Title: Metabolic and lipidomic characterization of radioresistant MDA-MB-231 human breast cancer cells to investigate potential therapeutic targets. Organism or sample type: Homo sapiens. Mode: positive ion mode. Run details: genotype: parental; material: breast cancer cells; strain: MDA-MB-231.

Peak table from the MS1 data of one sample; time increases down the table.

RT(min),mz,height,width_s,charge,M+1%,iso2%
0.79,795.2,1.7e4,7,-,-,-
0.79,703.1,1.6e4,3,-,-,-
0.79,617.1,1.5e4,5,-,-,-
0.79,805.4,2.3e4,2,-,-,-
0.79,721.2,2.3e4,3,-,-,-
0.79,1027.9,1.5e4,3,-,-,-
0.79,1071.8,1.4e4,7,1,95,-
0.79,706.9,1.4e4,1,-,-,-
0.79,595.9,2.3e4,6,-,-,-
0.79,835.2,1.7e4,6,-,-,-
0.79,1037.8,1.6e4,2,-,-,-
0.79,581.0,1.5e4,4,-,-,-
0.79,1086.1,1.5e4,2,1,75,-
0.79,832.8,2.5e4,9,-,-,-
0.79,816.2,2.2e4,8,-,-,-
0.79,1034.5,2.2e4,1,-,-,-
0.79,813.3,1.7e4,8,-,-,-
0.79,614.3,1.6e4,8,-,-,-
0.79,624.1,1.5e4,4,-,-,-
0.79,632.6,1.5e4,2,-,-,-
0.79,1168.1,1.5e4,4,-,-,-
0.80,1098.8,2.0e4,2,1,65,-
0.80,1008.6,1.9e4,9,-,-,-
0.80,616.5,1.6e4,2,-,-,-
0.80,612.3,1.5e4,1,-,-,-
0.80,782.2,1.4e4,1,-,-,-
0.80,718.6,1.9e4,3,-,-,-
0.80,586.2,1.6e4,3,-,-,-
0.80,597.2,1.4e4,4,-,-,-
0.80,562.7,2.3e4,3,-,-,-
0.80,811.4,1.8e4,4,-,-,-
0.80,790.5,1.7e4,2,-,-,-
0.80,1055.1,1.6e4,2,-,-,-
0.80,639.6,1.5e4,2,-,-,-
0.80,776.2,1.7e4,2,-,-,-
0.80,1058.5,1.5e4,6,-,-,-
0.80,627.2,2.3e4,2,-,-,-
0.80,814.7,2.1e4,5,-,-,-
0.80,613.4,1.7e4,8,-,-,-
0.81,762.5,3.1e4,9,-,-,-
0.81,746.5,3.0e4,7,-,-,-
0.81,833.0,2.2e4,6,-,-,-
0.81,686.9,1.9e4,2,-,-,-
0.81,626.2,1.8e4,6,-,-,-
0.81,730.4,1.7e4,4,-,-,-
0.81,784.5,3.0e4,2,-,-,-
0.81,592.0,2.0e4,4,-,-,-
0.81,1168.5,1.6e4,9,-,-,-
0.81,630.8,1.5e4,9,-,-,-
0.81,706.2,1.5e4,2,-,-,-
0.81,733.5,2.9e4,3,-,-,-
0.81,576.5,2.8e4,3,-,-,-
0.81,612.2,2.4e4,7,-,-,-
0.81,834.5,2.0e4,11,-,-,-
0.81,704.5,1.9e4,10,1,66,-
0.81,986.3,1.8e4,2,-,-,-
0.81,615.1,1.8e4,1,-,-,-
0.81,626.2,1.8e4,4,-,-,-
0.81,620.9,1.5e4,2,-,-,-
0.81,792.8,1.5e4,7,-,-,-
0.81,576.8,2.4e4,15,-,-,-
0.81,832.3,2.3e4,9,-,-,-
0.81,748.5,2.1e4,12,-,-,-
0.81,647.4,1.5e4,3,-,-,-
0.81,608.6,3.0e4,9,-,-,-
0.81,806.1,2.0e4,8,-,-,-
0.81,809.3,1.8e4,5,-,-,-
0.81,824.4,1.7e4,6,-,-,-
0.81,1059.1,1.4e4,4,-,-,-
0.82,768.4,2.1e4,13,-,-,-
0.82,734.9,2.0e4,1,-,-,-
0.82,744.5,1.9e4,1,-,-,-
0.82,735.5,1.8e4,6,-,-,-
0.82,1072.5,1.6e4,7,-,-,-
0.82,532.5,1.5e4,1,-,-,-
0.82,836.5,1.5e4,5,1,61,-
0.82,593.7,1.9e4,5,-,-,-
0.82,816.5,1.8e4,1,-,-,-
0.82,631.2,1.6e4,5,-,-,-
0.82,692.5,1.5e4,5,-,-,-
0.82,720.1,2.6e4,4,-,-,-
0.82,985.4,2.2e4,5,1,81,-
0.82,580.8,1.7e4,11,-,-,-
0.82,1039.1,1.6e4,6,-,-,-
0.82,825.5,1.4e4,1,-,-,-
0.82,609.1,3.0e4,12,-,-,-
0.82,576.2,2.7e4,5,-,-,-
0.82,782.7,2.5e4,4,-,-,-
0.82,783.6,2.2e4,8,-,-,-
0.82,577.8,2.2e4,5,-,-,-
0.82,784.2,2.1e4,1,-,-,-
0.82,616.9,1.9e4,9,-,-,-
0.82,615.9,1.5e4,5,-,-,-
0.82,818.1,2.8e4,9,-,-,-
0.82,895.7,2.5e4,3,-,-,-
0.82,564.0,2.3e4,11,-,-,-
0.82,719.6,1.9e4,6,-,-,-
0.82,687.0,1.6e4,4,-,-,-
0.83,607.1,1.9e4,4,-,-,-
0.83,1036.3,1.9e4,4,-,-,-
0.83,1036.7,1.8e4,3,1,77,-
0.83,1088.4,1.6e4,1,-,-,-
0.83,706.6,2.3e4,10,-,-,-
0.83,600.9,1.8e4,2,-,-,-
0.83,578.7,2.7e4,3,-,-,-
0.83,774.7,2.3e4,3,-,-,-
0.83,824.0,1.7e4,5,-,-,-
0.83,811.6,1.6e4,5,-,-,-
0.83,596.0,1.6e4,1,-,-,-
0.83,752.3,1.6e4,6,-,-,-
0.83,580.0,1.6e4,3,-,-,-
0.83,590.9,1.5e4,15,-,-,-
0.83,577.5,2.1e4,9,-,-,-
0.83,814.5,2.0e4,2,-,-,-
0.83,799.1,2.0e4,8,-,-,-
0.83,835.1,1.5e4,1,-,-,-
0.83,808.5,2.1e4,7,-,-,-
0.83,684.2,1.9e4,5,-,-,-
0.83,1036.3,1.6e4,1,-,-,-
0.83,598.1,1.4e4,3,-,-,-
0.84,785.0,2.8e4,6,-,-,-
0.84,810.6,2.2e4,5,-,-,-
0.84,579.7,2.0e4,7,-,-,-
0.84,704.7,1.8e4,3,-,-,-
0.84,504.6,1.7e4,9,-,-,-
0.84,766.4,1.5e4,6,-,-,-
0.84,609.1,2.5e4,2,-,-,-
0.84,806.5,1.8e4,1,-,-,-
0.84,1033.7,1.8e4,5,-,-,-
0.84,732.1,1.6e4,1,-,-,-
0.84,625.1,1.6e4,6,-,-,-
0.84,1039.8,1.6e4,1,-,-,-
0.84,579.7,2.2e4,6,1,56,-
0.84,796.9,1.7e4,1,-,-,-
0.84,606.7,1.6e4,10,-,-,-
0.84,821.5,1.5e4,1,-,-,-
0.84,1168.0,1.5e4,2,-,-,-
0.84,785.4,2.4e4,1,-,-,-
0.84,592.5,2.3e4,1,-,-,-
0.84,748.5,2.0e4,7,-,-,-
0.84,774.4,2.0e4,5,-,-,-
0.84,1085.4,1.9e4,1,1,66,-
0.84,812.5,1.8e4,9,-,-,-
0.84,718.8,1.7e4,4,-,-,-
0.84,1037.4,1.7e4,19,-,-,-
0.84,775.7,1.6e4,8,-,-,-
0.84,822.1,1.6e4,7,-,-,-
0.84,631.0,1.5e4,6,-,-,-
0.84,610.0,3.0e4,6,-,-,-
0.85,706.5,2.7e4,4,-,-,-
0.85,794.6,2.3e4,3,-,-,-
0.85,1035.1,1.6e4,10,-,-,-
0.85,793.4,1.6e4,1,-,-,-
0.85,1027.7,1.5e4,2,-,-,-
0.85,828.3,1.4e4,2,-,-,-
0.85,794.3,2.0e4,9,-,-,-
0.85,1055.6,1.8e4,3,-,-,-
0.85,591.4,1.7e4,8,-,-,-
0.85,640.6,1.6e4,13,-,-,-
0.85,606.5,1.5e4,6,-,-,-
0.85,537.3,1.5e4,2,-,-,-
0.85,685.4,1.4e4,2,-,-,-
0.85,817.0,2.8e4,11,-,-,-
0.85,720.7,2.6e4,1,-,-,-
0.85,1041.4,1.8e4,8,-,-,-
0.85,578.3,2.8e4,5,-,-,-
0.85,832.2,2.0e4,4,-,-,-
0.85,532.2,2.0e4,9,-,-,-
0.85,825.0,1.9e4,12,-,-,-
0.85,744.5,1.9e4,4,-,-,-
0.85,614.3,1.8e4,7,-,-,-
0.85,796.1,1.7e4,1,-,-,-
0.85,772.8,1.6e4,1,-,-,-
0.85,704.3,1.6e4,7,-,-,-
0.85,671.2,1.5e4,5,-,-,-
0.85,1169.6,1.4e4,1,-,-,-
0.86,611.1,3.0e4,1,-,-,-
0.86,774.6,2.1e4,7,-,-,-
0.86,703.1,2.1e4,6,-,-,-
0.86,1085.8,1.9e4,2,-,-,-
0.86,809.4,1.9e4,4,-,-,-
0.86,815.1,1.9e4,4,-,-,-
0.86,613.0,1.9e4,5,-,-,-
0.86,632.9,1.8e4,14,-,-,-
0.86,772.8,1.7e4,17,-,-,-
0.86,575.9,1.6e4,6,-,-,-
0.86,772.3,1.4e4,3,-,-,-
0.86,685.9,1.5e4,8,-,-,-
0.86,625.8,1.5e4,8,-,-,-
0.86,592.5,2.7e4,3,-,-,-
0.86,687.1,1.5e4,1,-,-,-
0.86,564.7,1.5e4,2,-,-,-
0.86,1071.7,1.4e4,1,-,-,-
0.86,1014.4,2.9e4,2,-,-,-
0.86,614.9,2.4e4,3,-,-,-
0.86,721.5,2.1e4,3,-,-,-
0.86,624.9,2.0e4,6,-,-,-
0.86,833.3,1.8e4,4,-,-,-
0.86,812.5,1.8e4,2,1,56,-
0.86,565.2,1.8e4,6,-,-,-
